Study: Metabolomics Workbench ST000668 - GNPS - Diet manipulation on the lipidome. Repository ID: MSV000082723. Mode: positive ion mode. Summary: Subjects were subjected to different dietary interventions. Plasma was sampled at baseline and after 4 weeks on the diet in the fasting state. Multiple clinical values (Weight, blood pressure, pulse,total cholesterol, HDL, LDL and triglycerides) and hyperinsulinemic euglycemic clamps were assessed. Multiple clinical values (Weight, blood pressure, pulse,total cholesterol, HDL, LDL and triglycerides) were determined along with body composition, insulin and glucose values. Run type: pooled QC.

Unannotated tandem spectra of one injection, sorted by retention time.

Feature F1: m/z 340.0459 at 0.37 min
Mass,RA
162.1119,100.0
176.0640,13.9
176.0073,12.4
176.0438,5.1
162.0469,4.8
114.8926,3.5

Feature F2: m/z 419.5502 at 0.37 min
Mass,RA
162.1115,100.0
176.0651,31.2
176.0059,17.6
112.8940,6.3
220.0280,5.5
340.0113,5.5
162.0511,4.7
277.9042,3.7
114.8923,3.6
242.0788,3.5
156.8771,2.8
156.0416,2.8
140.0724,2.6

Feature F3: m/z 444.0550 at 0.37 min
Mass,RA
162.1110,100.0
176.0642,33.3
114.8926,17.6
280.1073,13.9
176.0070,10.2
136.9406,9.7
279.8987,8.5
220.0280,6.9
340.0029,5.1
336.1454,3.4
137.9380,3.3
278.8992,3.1
176.0213,2.5

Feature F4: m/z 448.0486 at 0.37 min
Mass,RA
162.1116,100.0
176.0642,57.5
278.8966,19.2
411.9639,16.7
279.9049,11.9
165.9683,11.3
176.0092,10.9
383.9762,10.7
340.0706,6.1
176.0232,5.8
180.0864,4.4
365.9862,4.2
336.1286,2.0

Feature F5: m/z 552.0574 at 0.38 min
Mass,RA
162.1118,100.0
136.9386,45.8
176.0679,18.6
208.0106,18.0
443.9040,16.7
218.9386,15.1
308.0142,13.9
276.9052,13.2
419.2317,11.6
284.9623,11.5
112.8935,10.7
292.8701,9.7
444.1991,9.5
192.0413,9.4
383.9762,8.9
244.9496,8.9
176.0078,8.7
294.8700,7.8
284.0064,7.6
260.9247,7.3
254.8530,7.2
226.0243,6.8
387.9398,6.7
165.9657,6.4
443.9261,6.0
114.8962,4.9
443.9612,4.8
176.0335,4.5
387.9968,4.5
340.0771,4.2
329.9715,4.1
312.8657,4.0
279.9018,3.8
202.9748,3.2
182.0509,3.1
164.0281,2.9

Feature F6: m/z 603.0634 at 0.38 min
Mass,RA
162.1116,100.0
136.9381,82.5
294.8722,66.4
176.0661,41.3
208.0109,37.8
279.9009,35.2
340.0701,31.7
276.9068,30.9
260.9247,30.9
278.8990,28.7
292.8708,27.8
300.9604,26.5
192.0416,19.3
176.0112,19.0
268.8261,18.8
284.9709,17.7
316.9179,17.0
218.9422,17.0
149.9891,16.4
150.0055,16.4
458.8850,16.4
443.9059,16.1
442.8972,16.1
191.9823,15.9
186.9886,15.7
268.9951,15.7
138.9372,15.5
383.9873,15.0
411.9622,15.0
365.9349,14.6
234.9154,14.2
220.0259,14.2
202.9788,13.6
540.8926,13.3
280.9022,12.8
469.9421,12.4

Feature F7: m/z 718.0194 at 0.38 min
Mass,RA
276.9016,100.0
604.9102,95.4
440.9070,76.0
260.9275,54.1
522.9115,51.5
300.9456,47.1
284.9725,33.1
506.9342,30.5
292.8758,29.7
424.9331,28.4
218.9426,26.4
464.9523,20.3
202.9686,18.0
316.9150,17.9
605.2335,16.9
234.9143,14.5
136.9397,14.3
268.8330,14.0
506.7723,13.6
448.9754,13.5
294.8739,12.6
358.9056,12.3
310.8497,11.6
604.7361,10.8
443.9093,9.0
318.9161,7.1
562.9270,7.1
472.8528,7.0
208.0132,7.0
342.9278,6.8
480.9210,6.6
448.8120,6.5
302.9463,6.4
556.8278,6.2
552.0016,6.2
578.8925,6.0

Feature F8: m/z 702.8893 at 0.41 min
Mass,RA
316.9203,100.0
594.8749,74.2
496.8991,67.5
234.9164,51.6
692.8521,49.3
218.9424,49.0
332.8931,31.7
414.8955,28.7
300.9461,25.5
512.8705,23.2
398.9229,23.0
580.9002,22.1
678.8780,21.9
702.8915,16.9
498.8993,16.2
136.9392,15.9
482.9260,13.8
318.9168,12.4
538.8804,11.4
292.8759,11.0
522.9098,9.4
276.9010,9.1
440.9094,8.7
638.8589,8.3
578.9022,8.0
480.9273,8.0
400.9227,6.7
620.8812,6.3
604.9238,5.8
456.8783,5.7
610.8519,5.5
458.8751,5.4
540.8815,5.3
562.9339,4.7
596.8715,4.5
506.7986,4.4

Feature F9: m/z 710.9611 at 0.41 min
Mass,RA
710.9577,100.0
316.9186,99.7
546.9548,90.3
594.8762,82.0
300.9456,72.0
496.8981,60.8
692.8546,54.5
284.9714,51.0
234.9165,48.2
218.9416,45.5
332.8929,42.9
464.9525,42.7
414.8988,34.5
702.8862,32.5
514.8720,32.2
512.8733,31.8
612.8489,31.8
448.9765,31.1
678.8778,30.3
530.9815,23.9
318.9181,23.5
580.8978,22.1
292.8743,21.7
538.8859,20.6
398.9202,20.5
382.9479,20.4
136.9395,20.4
276.9001,20.1
480.9284,17.6
578.8994,17.5
334.8911,16.3
482.9223,15.8
236.9136,14.5
498.8988,13.6
562.9327,12.9
202.9689,12.7

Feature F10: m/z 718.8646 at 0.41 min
Mass,RA
710.9608,100.0
300.9447,79.1
546.9553,75.6
316.9198,75.3
284.9727,62.9
718.8602,57.9
594.8755,48.0
292.8741,47.6
234.9162,47.2
496.9009,45.5
218.9432,44.7
464.9518,43.5
612.8513,40.0
530.9790,35.2
332.8954,33.7
448.9759,32.8
538.8850,31.8
692.8542,31.5
276.9006,30.8
620.8889,25.6
514.8680,24.6
480.9247,24.3
382.9462,24.2
554.8561,23.9
580.8984,23.9
398.9198,23.7
334.8932,23.6
456.8769,23.5
236.9154,20.6
512.8715,20.3
318.9175,19.9
414.8966,19.6
562.9267,18.8
136.9394,18.5
710.8257,18.0
678.8708,17.8

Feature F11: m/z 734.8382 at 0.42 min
Mass,RA
292.8742,100.0
300.9453,66.3
734.8350,63.5
710.9557,60.4
554.8579,55.9
718.8614,55.8
538.8796,53.2
316.9193,52.7
546.9539,47.9
456.8792,47.7
276.9012,38.6
464.9470,38.5
218.9420,36.0
284.9705,35.5
594.8749,33.9
496.8966,33.9
472.8539,32.6
234.9162,29.9
414.8963,28.1
514.8704,26.3
480.9264,26.1
332.8946,26.1
398.9223,25.8
578.9034,25.6
636.8560,23.7
562.9279,21.8
318.9184,21.3
612.8426,20.8
136.9388,20.6
448.9781,19.3
692.8478,18.5
570.8328,17.7
620.8850,17.1
530.9819,17.1
440.9048,16.8
522.9120,15.1

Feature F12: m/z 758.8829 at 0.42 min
Mass,RA
758.8827,100.0
578.9014,83.0
316.9196,71.2
480.9260,56.4
300.9456,43.8
496.8981,33.2
562.9288,31.9
660.9042,31.7
398.9214,24.1
218.9422,24.1
594.8744,20.4
292.8749,15.9
234.9158,15.5
464.9537,12.8
736.8389,11.9
554.8599,11.5
414.8952,11.4
136.9398,10.0
734.8400,9.9
332.8921,9.1
382.9465,8.6
456.8804,8.1
710.9604,7.8
294.8708,7.7
718.8643,7.6
556.8557,7.3
546.9536,7.2
538.8818,6.4
676.8868,6.1
512.8724,5.4
284.9726,5.3
472.8563,5.0
636.8566,4.8
458.8792,4.5
638.8561,4.5
474.8538,4.2

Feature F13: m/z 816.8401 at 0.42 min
Mass,RA
758.8777,100.0
316.9199,89.2
578.9014,82.3
480.9236,76.6
300.9456,62.2
218.9417,42.1
562.9271,35.4
660.9091,31.3
496.8994,30.7
398.9213,29.8
234.9166,22.6
594.8735,21.7
816.8388,19.8
464.9521,19.7
292.8756,16.8
414.8962,14.6
718.8625,14.5
136.9392,13.3
538.8831,13.0
554.8553,12.5
734.8367,11.2
382.9500,11.0
332.8937,10.9
636.8538,9.6
472.8555,8.8
456.8831,8.0
736.8466,8.0
556.8517,7.3
710.9618,7.2
676.8930,6.4
546.9508,6.2
276.9007,5.8
512.8788,5.2
294.8717,4.8
284.9718,4.7
596.8719,4.4

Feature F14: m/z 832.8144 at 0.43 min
Mass,RA
758.8763,100.0
578.8987,92.5
316.9187,84.4
480.9266,70.8
300.9447,53.7
292.8756,48.0
562.9257,43.9
496.8996,42.7
660.9037,36.8
218.9407,35.2
398.9229,31.2
456.8804,31.2
594.8766,30.1
816.8339,29.1
554.8608,28.0
636.8588,27.5
734.8356,25.1
538.8828,24.8
832.8196,21.6
718.8624,21.2
234.9164,19.9
464.9531,19.2
332.8930,18.2
382.9478,18.1
652.8375,15.4
472.8498,14.5
276.9015,12.4
736.8379,10.7
570.8303,10.5
676.8735,9.7
414.8935,8.8
736.8167,8.0
710.9489,7.5
546.9531,7.2
284.9716,7.2
612.8397,6.6

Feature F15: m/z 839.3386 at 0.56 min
Mass,RA
453.1660,100.0
425.1358,38.7
839.3391,19.8
521.3071,3.4

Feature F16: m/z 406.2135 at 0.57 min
Mass,RA
387.1781,100.0
267.1210,13.5
404.2030,11.3
121.0638,6.0
147.0647,5.6
389.1842,4.0
281.0996,3.6
369.1617,2.4
346.0222,2.0

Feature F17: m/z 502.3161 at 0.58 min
Mass,RA
88.1131,100.0
502.3141,84.0
460.2666,32.2
473.2617,30.3
415.2096,20.9
500.3778,13.8
437.1913,11.8
483.3489,7.9
488.2993,3.5
175.1306,2.7
281.1371,2.3

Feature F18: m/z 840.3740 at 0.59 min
Mass,RA
454.1703,100.0
453.1663,91.8
579.3491,51.2
502.3144,26.9
425.1346,21.4
426.1374,18.6
558.4194,15.3
473.2610,5.9
541.3934,5.5
460.2669,5.4
415.2088,3.3
500.3775,2.7

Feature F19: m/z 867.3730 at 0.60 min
Mass,RA
453.1647,100.0
867.3653,40.8
454.5533,28.0
454.7195,21.9
454.8790,18.6
454.0570,15.0
454.4085,11.6
455.0555,11.1
454.3772,11.0
454.0779,8.3
437.1911,8.2
454.2433,8.0
451.7218,6.0
851.3931,4.5
454.2895,2.1

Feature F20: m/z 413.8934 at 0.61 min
Mass,RA
286.1434,100.0
201.0529,66.7
171.0447,14.3
143.0495,14.1
397.2034,11.9
173.0611,11.1
135.0414,9.7
119.0824,6.2
159.0440,4.9
397.4029,3.9
133.0643,3.4
151.1045,3.0

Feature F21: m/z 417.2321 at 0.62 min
Mass,RA
415.2114,100.0
119.0858,78.8
120.0890,23.6
135.0801,7.8
121.0918,6.6
117.0692,4.5
133.0647,4.3
281.1379,2.6

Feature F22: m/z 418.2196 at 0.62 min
Mass,RA
415.2115,100.0
119.0856,15.8
120.0890,13.8
135.0793,5.3
121.0916,4.0
281.1359,2.9

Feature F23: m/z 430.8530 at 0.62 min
Mass,RA
415.2098,100.0
133.0641,60.3
417.2186,29.7
119.0872,25.7
297.1284,16.1
135.0781,8.1
117.0730,5.0

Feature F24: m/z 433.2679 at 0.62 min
Mass,RA
416.2146,100.0
119.0859,66.7
120.0891,47.2
135.0808,34.1
136.0843,18.0
282.1421,13.6
281.1385,8.8
415.2115,5.9
107.0861,4.4
129.0543,3.5
398.2038,3.4
147.0650,3.3
69.0354,2.6
296.1210,2.5
108.0893,2.2
133.0649,2.2

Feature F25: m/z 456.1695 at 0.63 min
Mass,RA
417.2167,100.0
456.1696,44.6
416.2139,21.2
434.2436,11.6
135.0797,7.4
119.0856,6.0
282.1412,4.9
283.1456,4.8
120.0887,4.7
136.0837,4.3
399.2086,2.9
433.2394,2.7
137.0874,2.2

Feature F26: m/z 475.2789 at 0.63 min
Mass,RA
417.2164,100.0
456.1702,77.6
416.2128,26.6
434.2452,15.3
119.0851,5.2
59.0627,4.2
282.1388,4.2
433.2394,3.6
281.1349,3.1
283.1418,2.7

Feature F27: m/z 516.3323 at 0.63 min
Mass,RA
417.2172,100.0
456.1714,75.7
102.1279,47.4
516.3310,40.3
475.2881,24.3
416.2152,23.5
434.2442,13.9
415.2216,4.4
283.1424,2.9
101.1082,2.8
60.0836,2.4
282.1425,2.3
135.0787,2.1

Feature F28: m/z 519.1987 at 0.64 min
Mass,RA
417.2161,100.0
456.1686,81.6
516.3339,45.6
437.1925,45.0
416.2132,29.2
475.2887,22.6
434.2403,12.1
283.1436,4.9
282.1410,4.0
399.2155,2.5

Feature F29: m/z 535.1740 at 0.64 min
Mass,RA
453.1664,100.0
437.1930,69.7
417.2177,68.2
456.1703,49.9
516.3311,34.7
416.2146,19.2
475.2865,18.3
434.2410,10.4
535.1708,10.0
519.1864,7.8
519.3254,5.1
475.1450,4.8
433.2414,3.3
417.2512,3.0
398.1924,2.8
519.3511,2.7

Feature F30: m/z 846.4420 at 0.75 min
Mass,RA
415.2096,100.0
432.2365,51.2
846.4401,27.2
119.0857,11.7
281.1382,9.9
473.2642,3.8
135.0804,3.5
460.2674,2.6
397.1999,2.2
295.1169,2.1

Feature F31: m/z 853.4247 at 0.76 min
Mass,RA
437.1924,100.0
438.1973,56.3
439.1995,37.2
851.3902,7.8

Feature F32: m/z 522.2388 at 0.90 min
Mass,RA
449.1481,100.0
453.1665,47.5
393.0854,33.0
522.2369,12.3
337.0222,9.1
260.9914,4.3
509.2049,3.4

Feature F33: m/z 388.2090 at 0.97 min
Mass,RA
365.1343,100.0
388.2110,24.9
371.1965,16.6
315.1344,11.6
163.0737,4.5
175.0141,4.3
185.1307,2.5

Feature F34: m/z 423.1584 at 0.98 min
Mass,RA
423.1559,100.0
365.1343,47.9
388.2113,42.3
371.1972,30.9
315.1337,19.7
388.2798,10.3
406.1620,9.0
350.0987,6.6
175.0144,4.6
163.0735,3.5
185.1323,2.8
349.0923,2.4
343.1511,2.2
346.0182,2.2
259.0714,1.8
365.2050,1.6
231.0798,1.4
293.0361,1.3
221.1514,1.3
294.0322,1.1
341.2117,1.1
365.2933,1.0

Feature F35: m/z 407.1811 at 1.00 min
Mass,RA
407.1821,100.0
163.0743,50.7
133.0650,42.6
343.1544,36.2
251.1262,14.9
365.2851,13.8
360.1838,10.0
382.3127,9.3
382.1122,7.5
385.3153,7.1
382.1302,3.8
235.1291,3.7
382.2795,3.1
385.2226,2.8
385.3317,2.8
239.1517,2.3
301.1754,1.9
385.2050,1.7
382.1947,1.7
347.1461,1.6
165.0883,1.4
347.3315,1.2
332.2690,1.2
177.1129,1.1

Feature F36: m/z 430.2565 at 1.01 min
Mass,RA
133.0638,100.0
407.1813,89.3
251.1267,44.8
430.2578,26.7
88.1125,20.8
343.1532,17.3
163.0746,17.1
407.1331,16.2
365.2864,6.6
385.1992,6.3
382.1146,6.1
382.3202,5.1
413.1940,4.4
279.1255,3.5
119.0858,3.1
407.3029,2.9
360.1827,2.7
382.3006,2.6
385.3165,2.5
325.2026,2.3
283.1564,2.2
407.2776,2.2
407.2373,2.0

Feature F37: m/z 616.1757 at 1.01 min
Mass,RA
616.1752,100.0
407.1800,48.4
251.1262,31.4
133.0638,22.1
430.2565,21.5
557.1614,12.5
343.1530,9.1
407.1345,8.8
385.1985,5.7
163.0749,5.0
133.0837,4.4
413.1984,3.9
459.2758,3.6
430.3291,3.4
599.4374,3.1
230.2468,3.0
365.2887,2.6
382.3055,2.1
274.2716,2.1
430.2254,2.0
350.3220,1.8
385.3234,1.8
382.1103,1.7
279.1243,1.7
407.3177,1.6
385.2975,1.6
333.2985,1.5
407.2539,1.3
385.2330,1.3
430.2982,1.2
295.0312,1.2
395.1914,1.1
498.1573,1.1
231.2482,1.0
407.2811,1.0
177.1108,1.0

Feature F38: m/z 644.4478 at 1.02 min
Mass,RA
230.2472,100.0
616.1735,84.4
644.4496,29.9
616.4611,21.3
407.1813,18.9
557.1603,14.8
430.2561,9.1
251.1267,8.5
459.2798,3.9
407.1382,3.3
343.1527,3.2
599.4348,3.1
274.2727,2.0

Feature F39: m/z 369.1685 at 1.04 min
Mass,RA
327.0780,100.0
344.3149,38.9
164.0784,34.5
173.0943,26.2
163.0744,25.4
133.0664,20.9
194.0674,17.6
152.0613,16.8
344.2158,15.5
278.0893,14.4
251.0415,13.2
145.1005,12.2
219.1064,10.9
158.0693,9.8
153.0700,9.2
344.1550,8.7
352.1581,7.3
171.0852,7.0
233.0365,6.8
277.0862,6.7
309.2752,6.6
145.1072,6.3
174.9876,6.2
344.2815,6.0
161.0951,6.0
233.0295,5.3
352.1830,5.3
163.0916,5.0
233.0434,4.9
119.0866,4.7
131.0827,4.6
173.1284,4.2
159.1178,4.2
351.2527,4.0
193.0740,3.9
299.2509,3.7

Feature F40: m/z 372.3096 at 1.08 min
Mass,RA
149.0228,100.0
372.3139,35.8
205.0778,24.8
133.0657,20.0
131.0820,15.6
257.0854,11.9
119.0937,8.1
119.0829,7.7
60.0645,7.7
59.0611,6.6
60.0864,3.8
